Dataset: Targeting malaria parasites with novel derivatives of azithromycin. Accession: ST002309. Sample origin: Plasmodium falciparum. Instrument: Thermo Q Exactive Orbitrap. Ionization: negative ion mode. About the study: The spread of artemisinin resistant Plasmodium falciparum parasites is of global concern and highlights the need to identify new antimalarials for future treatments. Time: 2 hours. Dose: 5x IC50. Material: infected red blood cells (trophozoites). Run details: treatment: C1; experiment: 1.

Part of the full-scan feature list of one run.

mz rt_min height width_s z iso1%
485.960 15.46 8.9e4 13 1 17
547.962 15.46 4.7e4 9 - -
351.021 15.46 3.9e4 15 - -
448.005 15.48 2.5e5 16 1 14
251.065 15.48 1.9e5 15 1 10
463.978 15.48 1.9e5 18 1 13
156.952 15.48 8.7e4 33 - -
307.032 15.48 7.4e4 13 - -
172.917 15.48 7.0e4 34 - -
342.826 15.48 5.4e4 28 - -
366.995 15.48 3.5e4 11 - -
267.039 15.50 1.9e5 19 1 12
200.942 15.50 1.5e5 36 - -
346.056 15.50 1.1e5 18 - -
282.888 15.50 3.8e4 29 - -
211.034 15.53 1.3e5 14 - -
168.991 15.53 1.1e5 14 - -
307.115 15.53 9.8e4 15 - -
248.990 15.53 7.1e4 14 - -
388.977 15.53 4.5e4 13 - -
277.145 15.53 3.8e4 51 - -
589.023 15.54 4.2e4 12 - -
233.016 15.54 3.6e4 14 - -
681.420 15.56 6.5e4 11 1 48
227.008 15.58 1.5e5 14 - -
396.201 15.58 6.9e4 17 1 15
267.958 15.58 5.2e4 14 - -
392.085 15.58 4.9e4 11 - -
408.058 15.58 4.7e4 13 - -
195.969 15.58 4.0e4 13 - -
430.040 15.58 3.6e4 13 - -
283.932 15.59 1.5e5 18 - -
368.027 15.59 5.3e4 10 - -
352.053 15.59 5.2e4 9 - -
127.051 15.59 4.4e4 11 - -
626.979 15.59 3.8e4 13 - -
742.501 15.59 3.6e4 21 - -
467.995 15.59 3.5e4 11 - -
290.100 15.61 1.1e5 12 - -
201.986 15.61 1.1e5 17 - -
330.071 15.61 9.5e4 10 - -
592.349 15.61 9.3e4 12 1 29
172.958 15.61 4.6e4 26 - -
340.969 15.63 7.4e4 11 - -
604.998 15.63 6.5e4 13 - -
362.951 15.63 6.4e4 12 - -
390.009 15.63 4.5e4 10 - -
818.517 15.63 3.9e4 11 - -
239.968 15.64 2.9e5 15 1 3
281.031 15.64 2.6e5 10 - -
203.068 15.64 2.5e5 13 1 9
299.906 15.64 2.0e5 15 - -
318.987 15.64 1.9e5 11 - -
303.013 15.64 1.4e5 11 - -
378.925 15.64 1.1e5 12 - -
516.331 15.64 9.2e4 61 - -
180.005 15.64 8.2e4 14 - -
356.943 15.64 5.2e4 11 - -
334.126 15.64 4.8e4 13 - -
217.989 15.64 4.8e4 11 - -
481.988 15.64 4.2e4 11 - -
264.964 15.64 4.1e4 9 - -
405.982 15.64 3.9e4 9 - -
371.219 15.64 3.6e4 15 - -
446.013 15.64 3.5e4 8 - -
233.934 15.66 1.9e5 15 - -
177.968 15.66 1.7e5 15 - -
161.994 15.66 1.4e5 15 - -
782.541 15.66 1.2e5 12 1 48
223.994 15.66 9.5e4 17 - -
288.157 15.66 5.7e4 48 - -
195.978 15.66 4.1e4 15 - -
279.917 15.66 3.7e4 15 - -
324.995 15.66 3.5e4 8 - -
231.060 15.68 1.1e5 10 - -
399.862 15.68 5.9e4 13 - -
261.950 15.68 5.9e4 16 - -
200.024 15.68 5.9e4 13 - -
339.899 15.68 5.3e4 16 - -
188.018 15.68 5.0e4 11 - -
323.925 15.68 4.1e4 19 - -
460.006 15.68 3.5e4 9 - -
304.993 15.68 3.5e4 10 - -
357.142 15.69 1.5e5 16 1 16
315.880 15.69 1.1e5 14 - -
224.166 15.69 6.7e4 40 - -
394.899 15.69 5.2e4 10 - -
421.844 15.69 4.1e4 14 - -
247.034 15.71 8.3e4 11 - -
320.845 15.71 7.7e4 12 - -
355.873 15.71 4.2e4 11 - -
283.011 15.71 3.9e4 10 - -
277.924 15.72 9.0e4 15 - -
383.888 15.72 4.4e4 19 - -
160.002 15.72 4.3e4 9 - -
236.861 15.74 2.3e5 12 - -
154.916 15.74 1.4e5 22 - -
198.905 15.74 1.2e5 15 - -
203.992 15.74 1.1e5 10 - -
276.854 15.74 8.9e4 12 - -
118.958 15.74 8.4e4 29 - -
260.906 15.74 6.3e4 16 - -
222.885 15.74 5.3e4 30 - -
336.818 15.74 5.1e4 9 - -
298.862 15.74 4.8e4 11 - -
238.859 15.74 4.7e4 13 - -
276.084 15.74 4.6e4 11 - -
358.800 15.74 4.3e4 6 - -
144.028 15.74 3.9e4 11 - -
216.916 15.76 6.0e4 14 - -
539.105 15.76 4.0e4 16 1 41
259.971 15.77 8.2e4 7 - -
335.883 15.77 7.8e4 6 - -
162.948 15.77 7.5e4 26 - -
351.857 15.77 5.7e4 6 - -
521.141 15.77 5.5e4 11 1 31
330.204 15.77 4.8e4 13 - -
297.927 15.77 4.6e4 7 - -
313.901 15.77 4.4e4 6 - -
296.857 15.77 4.3e4 6 - -
295.890 15.77 3.7e4 13 - -
319.909 15.77 3.5e4 5 - -
282.157 15.79 2.4e5 16 1 15
174.918 15.79 2.2e5 7 - -
256.864 15.79 2.0e5 6 - -
275.945 15.79 1.8e5 6 - -
272.838 15.79 1.5e5 6 - -
240.890 15.79 1.0e5 5 - -
234.882 15.79 7.0e4 6 - -
260.089 15.79 6.9e4 16 - -
158.944 15.79 6.5e4 5 - -
411.878 15.79 6.1e4 5 - -
395.904 15.79 6.1e4 5 - -
312.831 15.79 4.7e4 6 - -
218.908 15.79 4.3e4 5 - -
433.860 15.79 3.7e4 4 - -
192.890 15.79 3.6e4 7 - -
408.770 15.79 3.6e4 3 - -
356.820 15.79 3.5e4 6 - -
233.078 15.81 2.9e5 11 1 8
190.892 15.81 2.6e5 7 - -
236.874 15.81 1.6e5 6 - -
292.841 15.81 1.2e5 6 - -
308.815 15.81 1.1e5 5 - -
373.922 15.81 9.0e4 6 - -
133.014 15.81 7.7e4 22 - -
202.012 15.81 7.4e4 4 - -
276.867 15.81 4.9e4 6 - -
254.885 15.81 4.8e4 6 - -
357.948 15.81 4.5e4 6 - -
509.854 15.81 4.5e4 5 - -
531.836 15.81 3.8e4 4 - -
428.773 15.81 3.6e4 4 - -
229.012 15.82 2.2e5 15 1 8
252.848 15.82 2.0e5 7 - -
352.862 15.82 1.6e5 6 - -
488.795 15.82 1.1e5 5 - -
390.818 15.82 9.6e4 6 - -
406.792 15.82 8.1e4 5 - -
624.727 15.82 7.8e4 5 - -
471.899 15.82 6.9e4 7 - -
149.009 15.82 6.8e4 7 - -
526.750 15.82 5.2e4 4 - -
472.820 15.82 4.7e4 4 - -
191.020 15.82 4.4e4 7 - -
607.830 15.82 4.3e4 4 - -
252.039 15.82 4.2e4 4 - -
270.860 15.82 4.1e4 6 - -
323.138 15.82 4.0e4 4 - -
493.880 15.82 3.8e4 5 - -
336.888 15.82 3.7e4 4 - -
368.835 15.84 1.9e5 8 - -
684.745 15.84 1.3e5 5 - -
586.772 15.84 1.1e5 4 - -
504.768 15.84 9.7e4 5 - -
602.745 15.84 9.5e4 5 - -
668.773 15.84 5.0e4 4 - -
570.797 15.84 4.9e4 4 - -
569.875 15.84 4.4e4 5 - -
434.865 15.84 3.8e4 4 - -
705.807 15.84 3.7e4 5 - -
803.785 15.84 3.5e4 4 - -
466.812 15.86 2.1e5 9 - -
450.838 15.86 1.8e5 6 - -
700.722 15.86 1.3e5 6 - -
326.989 15.86 1.2e5 9 - -
798.699 15.86 9.3e4 5 - -
782.722 15.86 8.2e4 4 - -
667.853 15.86 6.3e4 6 - -
424.965 15.86 5.3e4 5 - -
566.788 15.86 4.9e4 4 - -
896.677 15.86 4.4e4 4 - -
468.812 15.86 4.0e4 5 - -
404.053 15.86 4.0e4 6 - -
515.336 15.86 3.4e4 6 - -
564.789 15.87 2.6e5 10 - -
646.792 15.87 2.2e5 8 - -
548.815 15.87 2.1e5 7 - -
196.895 15.87 1.7e5 8 - -
241.089 15.87 1.4e5 15 - -
